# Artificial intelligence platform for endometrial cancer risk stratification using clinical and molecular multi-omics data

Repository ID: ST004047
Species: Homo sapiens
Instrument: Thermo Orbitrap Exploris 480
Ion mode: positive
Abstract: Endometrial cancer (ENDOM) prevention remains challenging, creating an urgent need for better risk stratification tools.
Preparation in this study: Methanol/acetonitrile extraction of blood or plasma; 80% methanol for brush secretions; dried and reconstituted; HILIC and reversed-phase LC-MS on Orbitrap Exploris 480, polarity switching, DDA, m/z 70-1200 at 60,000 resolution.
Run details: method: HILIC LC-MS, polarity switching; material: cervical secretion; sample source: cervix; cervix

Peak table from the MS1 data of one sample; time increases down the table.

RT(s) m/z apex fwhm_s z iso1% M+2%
582 422.128 3.3e5 26 - - -
583 376.259 2.9e5 5 - - -
585 844.252 3.0e5 47 - - -
585 170.118 2.4e5 50 - - -
586 102.055 9.1e5 76 - - -
586 281.048 6.8e5 42 - - -
588 257.100 3.9e5 41 - - -
589 843.249 5.5e5 47 - - -
589 88.076 2.5e5 88 - - -
590 843.629 3.1e5 8 2 71 -
590 369.249 6.7e5 11 1 18 -
591 89.060 4.1e5 87 - - -
591 152.071 3.4e5 68 - - -
592 310.235 1.2e6 36 1 21 -
592 122.081 5.5e5 68 - - -
592 306.243 4.7e5 44 - - -
592 106.086 4.5e5 65 - - -
592 71.060 3.1e5 69 - - -
592 236.201 3.0e5 46 - - -
592 127.050 3.0e5 130 - - -
592 843.126 3.1e5 6 - - -
594 208.170 3.5e6 55 1 14 -
594 83.060 2.7e6 59 1 5 -
594 90.091 1.6e6 4 - - -
594 72.081 1.1e6 61 - - -
594 125.071 9.0e5 68 - - -
594 195.123 7.2e5 85 - - -
594 96.044 4.7e5 75 - - -
594 74.060 3.9e5 61 - - -
594 125.107 3.7e5 45 - - -
594 139.086 3.7e5 55 - - -
594 72.044 3.3e5 60 - - -
594 155.081 3.0e5 62 - - -
594 170.137 2.9e5 59 - - -
594 238.180 2.7e5 45 - - -
594 133.086 2.7e5 72 - - -
594 126.055 4.7e5 62 - - -
594 615.185 4.4e5 19 - - -
595 151.096 3.7e5 64 - - -
596 688.520 6.0e5 3 - - -
596 600.467 5.9e5 5 - - -
596 644.494 5.9e5 5 - - -
596 556.442 5.8e5 4 - - -
596 732.546 5.1e5 4 - - -
596 512.415 4.6e5 3 - - -
596 776.571 4.6e5 3 - - -
596 179.118 3.8e5 51 - - -
596 320.256 2.9e5 9 - - -
597 614.181 1.0e6 41 - - -
597 237.196 6.6e5 47 - - -
597 181.170 3.6e5 34 - - -
597 648.148 2.5e5 14 - - -
599 169.134 3.0e6 59 - - -
599 711.156 2.8e5 22 - - -
600 252.171 6.6e5 63 - - -
600 657.203 4.3e5 15 1 51 -
600 633.178 3.0e5 18 1 52 -
600 268.999 2.6e5 68 - - -
603 304.300 1.2e6 4 1 22 -
603 376.259 2.2e5 7 - - -
606 74.096 1.9e6 10 - - -
607 120.081 4.6e5 36 1 13 -
609 74.096 2.2e6 3 - - -
617 74.096 2.7e6 8 - - -
648 144.927 6.3e5 20 - - -
648 160.901 6.1e5 36 - - -
648 83.060 4.9e5 4 - - -
649 118.086 4.8e5 6 - - -
652 130.159 6.0e5 81 - - -
654 102.128 2.7e6 9 - - -
654 83.060 4.9e5 4 - - -
655 84.081 4.9e5 27 - - -
655 118.086 4.3e5 16 - - -
660 176.875 2.9e5 53 - - -
662 102.128 3.3e6 9 - - -
663 83.060 5.3e5 5 - - -
666 102.128 3.4e6 6 - - -
671 83.060 5.1e5 11 - - -
677 83.060 5.6e5 8 1 7 -
684 114.066 5.5e5 5 - - -
685 83.060 4.8e5 7 - - -
688 114.066 6.1e5 3 - - -
693 83.060 4.9e5 4 - - -
694 114.066 5.6e5 9 - - -
699 114.066 5.0e5 3 - - -
701 99.055 5.5e5 46 - - -
